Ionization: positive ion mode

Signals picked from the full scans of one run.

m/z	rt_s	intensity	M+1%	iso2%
776.095	290	1.4e2	-	-
364.071	290	1.4e2	-	-
383.114	290	1.3e2	-	-
1077.172	290	2.3e3	47	55
647.126	290	1.4e3	32	-
207.410	290	5.2e2	-	-
373.073	290	2.1e2	-	-
679.151	290	2.0e2	-	-
1074.165	290	1.8e2	-	-
633.112	290	1.7e2	-	-
517.133	290	1.6e2	24	-
730.091	291	3.2e2	-	-
655.217	291	2.0e2	40	-
394.042	291	7.5e2	-	-
438.032	291	5.0e2	22	51
353.016	291	4.3e2	-	-
355.013	291	1.9e2	-	-
399.007	291	1.6e2	-	-
763.167	292	2.1e2	-	-
365.170	292	1.7e2	-	-
233.972	293	1.6e2	-	-
561.162	293	1.6e2	-	-
182.190	294	3.8e2	13	-
743.090	294	1.9e2	-	-
721.065	294	1.6e2	-	-
719.119	294	1.5e2	-	-
722.067	294	1.4e2	-	-
737.087	295	6.4e3	34	49
207.052	295	2.1e3	-	-
735.088	295	1.3e3	43	-
730.086	295	8.4e2	47	17
363.067	295	7.2e2	19	-
358.112	295	5.2e2	21	-
379.042	295	4.5e2	-	-
703.151	295	4.3e2	-	-
734.085	295	3.8e2	-	-
395.010	295	3.4e2	-	-
207.487	295	3.3e2	-	-
436.016	295	3.2e2	30	-
325.056	295	2.1e2	16	-
861.000	295	1.8e2	-	-
931.188	295	1.8e2	-	-
209.073	295	1.7e2	-	-
769.084	295	1.7e2	-	-
862.983	295	1.5e2	79	109
1133.097	295	1.4e2	54	69
397.003	295	1.6e3	21	49
531.029	295	4.1e2	22	39
435.026	295	2.2e2	-	-
401.001	295	1.5e2	-	-
690.199	296	4.0e2	36	-
350.114	296	1.4e3	24	-
178.035	296	4.3e2	-	-
160.042	296	3.6e2	-	-
114.038	296	3.5e2	9	-
574.037	296	2.6e2	-	-
394.035	296	2.0e2	-	-
573.273	300	3.9e2	35	-
143.960	307	2.2e2	-	-
520.031	314	3.2e2	-	-
522.024	314	1.8e2	-	-
222.099	314	1.3e2	-	-
575.177	322	4.4e2	33	-
115.964	323	3.8e2	-	-
158.963	332	1.4e2	14	-
603.282	340	3.1e2	-	-
665.285	340	4.5e2	43	17
649.288	340	2.0e2	41	-
184.986	348	1.5e2	-	-
635.274	356	6.0e2	41	-
534.044	358	8.6e2	24	57
236.112	358	5.3e2	19	13
454.087	358	3.0e2	-	-
398.166	358	2.8e2	27	-
218.104	358	1.7e2	-	-
292.033	358	1.5e2	-	-
538.037	358	1.4e2	-	-
451.079	358	1.3e2	-	-
325.107	358	3.4e2	24	-
355.116	358	2.8e2	27	-
337.109	359	1.9e2	-	-
543.208	365	2.8e2	23	-
111.018	366	3.1e2	-	-
342.263	374	2.1e2	-	-
543.210	375	3.7e2	30	-
397.042	379	5.8e2	17	42
599.131	379	1.5e2	-	-
525.198	380	2.3e2	26	-
693.281	382	2.3e2	39	14
117.961	386	1.9e2	-	-
397.044	394	2.2e2	-	-
663.269	398	3.3e2	35	-
163.038	426	3.7e2	10	-
435.116	440	1.5e2	-	-
220.168	448	2.4e2	-	-
277.240	448	1.4e2	29	-
221.176	448	1.3e2	15	-
111.018	470	4.0e2	-	-
112.016	470	1.8e2	-	-
408.990	480	1.4e2	-	-
